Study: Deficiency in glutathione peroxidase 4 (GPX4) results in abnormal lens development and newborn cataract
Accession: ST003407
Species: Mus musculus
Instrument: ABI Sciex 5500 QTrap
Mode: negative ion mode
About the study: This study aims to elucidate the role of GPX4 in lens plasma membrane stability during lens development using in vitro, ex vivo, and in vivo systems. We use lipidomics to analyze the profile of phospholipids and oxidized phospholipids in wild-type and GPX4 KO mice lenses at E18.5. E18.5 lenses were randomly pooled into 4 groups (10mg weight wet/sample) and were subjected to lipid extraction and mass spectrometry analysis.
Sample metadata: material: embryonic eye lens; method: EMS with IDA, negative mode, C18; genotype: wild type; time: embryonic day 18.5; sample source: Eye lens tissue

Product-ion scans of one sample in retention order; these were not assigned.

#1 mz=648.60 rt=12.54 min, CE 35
648.43:100;
616.11:10;
548.49:20;
508.58:17;
502.80:23;
484.70:29;
464.42:15;
452.52:12;
444.52:10;
442.30:16;
440.47:32;
430.71:15;
420.33:32;
409.66:11;
391.62:13;
390.24:21;
384.49:23;
372.45:14;
367.08:17;
364.76:27;
352.36:10;
323.40:20

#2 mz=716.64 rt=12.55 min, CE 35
572.57:7;
477.83:7;
459.96:9;
451.71:24;
282.42:4;
280.45:89;
255.76:5;
254.60:100

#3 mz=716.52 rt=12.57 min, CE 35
716.46:30;
387.73:20;
386.82:100;
281.68:7;
280.72:72;
254.75:26;
254.16:11;
134.43:4

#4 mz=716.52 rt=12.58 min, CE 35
387.67:47;
386.70:8;
280.47:100;
255.18:6;
254.48:82;
252.81:16

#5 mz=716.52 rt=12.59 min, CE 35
387.76:9;
387.13:7;
386.54:18;
367.47:4;
280.48:100;
254.60:55

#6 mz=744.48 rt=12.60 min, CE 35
744.39:45;
479.70:29;
477.82:10;
283.60:15;
282.68:62;
281.60:9;
280.58:100

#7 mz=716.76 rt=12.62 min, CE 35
479.76:8;
477.61:14;
451.66:13;
448.25:3;
386.71:14;
282.48:10;
280.55:100;
254.57:64;
252.80:12

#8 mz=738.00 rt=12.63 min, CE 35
704.34:11;
657.49:100;
513.54:22;
365.22:89;
335.21:33;
318.81:17

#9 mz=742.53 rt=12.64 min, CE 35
742.23:23;
479.82:5;
477.72:24;
459.65:9;
306.47:3;
282.10:4;
280.56:100;
278.81:4;
139.29:4

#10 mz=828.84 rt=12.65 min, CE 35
620.50:57;
617.43:43;
593.58:29;
424.53:100;
392.46:29;
320.62:71;
304.74:29

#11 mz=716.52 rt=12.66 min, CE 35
716.13:54;
477.92:8;
451.78:14;
281.64:9;
280.52:100;
254.54:62;
252.41:28

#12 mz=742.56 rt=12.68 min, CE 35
742.19:15;
477.71:10;
414.36:3;
280.56:100

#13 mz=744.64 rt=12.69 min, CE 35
448.46:5;
282.55:28;
281.70:8;
280.58:100

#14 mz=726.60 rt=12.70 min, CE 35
726.23:30;
463.79:6;
461.77:96;
443.76:21;
400.60:6;
306.52:4;
280.59:100

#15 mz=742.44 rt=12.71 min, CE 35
742.16:11;
477.77:17;
459.91:4;
306.94:4;
280.54:100

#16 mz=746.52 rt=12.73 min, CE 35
746.18:72;
699.97:57;
578.45:13;
528.31:20;
502.54:9;
442.46:11;
436.34:26;
435.64:89;
418.29:33;
386.19:7;
282.76:65;
281.90:59;
281.36:57;
280.78:100;
254.47:35

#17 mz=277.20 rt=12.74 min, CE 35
256.46:51;
237.67:14;
236.39:47;
234.92:3;
234.15:9;
232.43:7;
230.55:9;
228.52:8;
216.82:10;
216.18:16;
214.56:9;
212.41:26;
208.24:14;
206.21:4;
196.34:5;
193.32:6;
192.33:100;
188.30:12;
161.13:4;
160.46:13;
144.68:7;
142.40:4

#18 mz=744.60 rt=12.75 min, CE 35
744.21:13;
479.77:14;
308.96:9;
282.57:28;
281.34:10;
280.63:100

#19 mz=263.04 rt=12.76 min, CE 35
242.47:95;
222.36:100;
194.46:29

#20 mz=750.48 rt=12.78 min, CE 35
750.22:24;
690.20:3;
463.83:61;
445.73:22;
442.22:3;
435.72:29;
417.81:15;
402.79:6;
330.63:100;
304.91:4;
302.68:77;
258.50:4

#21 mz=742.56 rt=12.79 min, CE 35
742.29:19;
477.75:12;
459.56:6;
306.48:5;
280.62:100

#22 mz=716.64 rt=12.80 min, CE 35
438.39:5;
436.29:5;
398.62:10;
396.39:18;
387.72:7;
386.72:16;
384.48:20;
359.23:11;
280.60:80;
254.71:100

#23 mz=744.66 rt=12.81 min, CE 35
282.79:51;
281.95:9;
280.56:100

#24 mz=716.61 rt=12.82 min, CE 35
716.27:59;
484.08:8;
477.72:12;
470.41:4;
451.64:7;
282.38:18;
280.60:100;
255.52:6;
254.58:66;
252.78:25

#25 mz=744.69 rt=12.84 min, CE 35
540.41:4;
479.62:27;
459.56:5;
283.42:8;
282.63:41;
281.75:12;
280.58:100

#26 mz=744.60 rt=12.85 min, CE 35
744.26:16;
479.73:22;
282.56:18;
281.64:18;
280.64:100;
254.64:5

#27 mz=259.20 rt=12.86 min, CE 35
198.46:100;
156.91:26;
154.52:22

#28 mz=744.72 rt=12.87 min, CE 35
428.25:3;
422.23:10;
282.49:55;
281.45:30;
280.65:100

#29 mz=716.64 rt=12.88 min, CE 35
477.81:17;
451.76:21;
368.71:5;
282.80:5;
280.60:100;
254.64:50;
252.80:14

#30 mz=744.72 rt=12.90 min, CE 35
744.33:41;
479.62:30;
461.77:3;
308.79:17;
282.60:91;
281.40:10;
280.72:100;
254.42:8

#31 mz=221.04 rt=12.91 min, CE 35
200.65:39;
180.45:33;
172.50:100;
154.25:44;
146.13:17

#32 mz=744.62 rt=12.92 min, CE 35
744.24:18;
479.76:15;
308.56:6;
282.73:37;
280.64:100;
254.52:6

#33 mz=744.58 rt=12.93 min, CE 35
479.83:23;
308.74:8;
283.68:4;
282.80:11;
282.42:10;
281.64:6;
280.58:100;
254.71:11

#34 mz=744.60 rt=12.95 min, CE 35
744.35:17;
479.73:16;
477.91:6;
308.69:4;
282.60:38;
281.62:4;
280.59:100

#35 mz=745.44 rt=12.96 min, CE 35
745.22:100;
481.75:13;
480.72:32;
479.83:47;
421.44:16;
364.22:5;
309.54:27;
308.52:36;
283.58:25;
282.57:28;
281.78:52;
280.68:96;
254.57:15

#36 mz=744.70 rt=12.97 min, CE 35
388.39:5;
282.58:47;
280.64:100;
254.74:4

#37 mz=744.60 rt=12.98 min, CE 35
744.48:15;
479.63:13;
461.69:3;
308.85:10;
282.63:33;
281.75:26;
280.64:100;
254.58:10

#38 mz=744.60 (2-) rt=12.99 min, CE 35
744.30:35;
479.76:39;
461.65:13;
430.36:4;
308.86:5;
282.70:22;
281.73:6;
280.68:100;
254.75:4

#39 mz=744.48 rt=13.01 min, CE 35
282.72:23;
281.50:20;
280.74:100;
254.34:19

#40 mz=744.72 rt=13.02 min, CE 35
479.76:11;
428.40:4;
308.72:4;
282.71:30;
281.62:4;
280.65:100

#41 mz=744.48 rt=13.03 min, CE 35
744.23:44;
505.91:10;
479.78:42;
461.71:11;
282.76:40;
281.40:5;
280.57:100;
254.55:14

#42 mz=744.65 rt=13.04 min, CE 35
463.80:5;
282.60:22;
281.66:7;
280.59:100;
254.38:3

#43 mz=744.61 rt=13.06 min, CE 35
302.33:5;
282.52:33;
281.66:10;
280.62:100;
254.62:15

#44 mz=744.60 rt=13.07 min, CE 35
282.32:5;
280.64:100;
254.63:66

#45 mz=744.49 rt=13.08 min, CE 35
282.58:62;
282.00:15;
280.62:100;
254.46:27

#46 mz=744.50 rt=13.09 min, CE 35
282.47:52;
280.58:100

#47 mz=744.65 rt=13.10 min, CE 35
309.00:22;
282.86:32;
280.68:100;
254.55:57

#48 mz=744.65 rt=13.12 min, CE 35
282.99:11;
282.52:5;
281.70:8;
281.20:5;
280.58:100;
254.55:33

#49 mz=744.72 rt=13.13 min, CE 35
308.86:6;
280.81:100;
280.27:15;
254.82:21

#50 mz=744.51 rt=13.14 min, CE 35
282.53:12;
280.60:100;
254.57:23

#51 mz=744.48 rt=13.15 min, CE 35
744.18:24;
505.81:17;
479.80:15;
282.60:30;
280.67:100;
254.62:29

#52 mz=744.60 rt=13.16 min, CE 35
280.50:100;
254.72:13

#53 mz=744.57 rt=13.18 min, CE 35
744.23:30;
479.77:27;
461.86:4;
282.85:5;
282.39:22;
280.62:100;
254.65:36;
139.42:7

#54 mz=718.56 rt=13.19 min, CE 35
718.68:5;
255.59:4;
254.58:100

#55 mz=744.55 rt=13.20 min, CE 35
280.65:100;
254.56:51;
254.15:5;
252.64:7

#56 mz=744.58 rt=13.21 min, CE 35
282.74:26;
280.56:100;
254.85:12;
254.30:3

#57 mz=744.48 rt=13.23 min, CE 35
282.72:31;
280.53:100;
254.56:62

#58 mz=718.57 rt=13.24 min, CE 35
479.86:15;
461.67:3;
282.25:6;
255.47:3;
254.58:100

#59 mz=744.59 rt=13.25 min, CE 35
282.80:5;
281.89:16;
280.57:100;
254.66:83

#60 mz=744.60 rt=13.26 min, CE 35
505.66:4;
479.78:9;
282.80:8;
280.53:100;
254.52:50
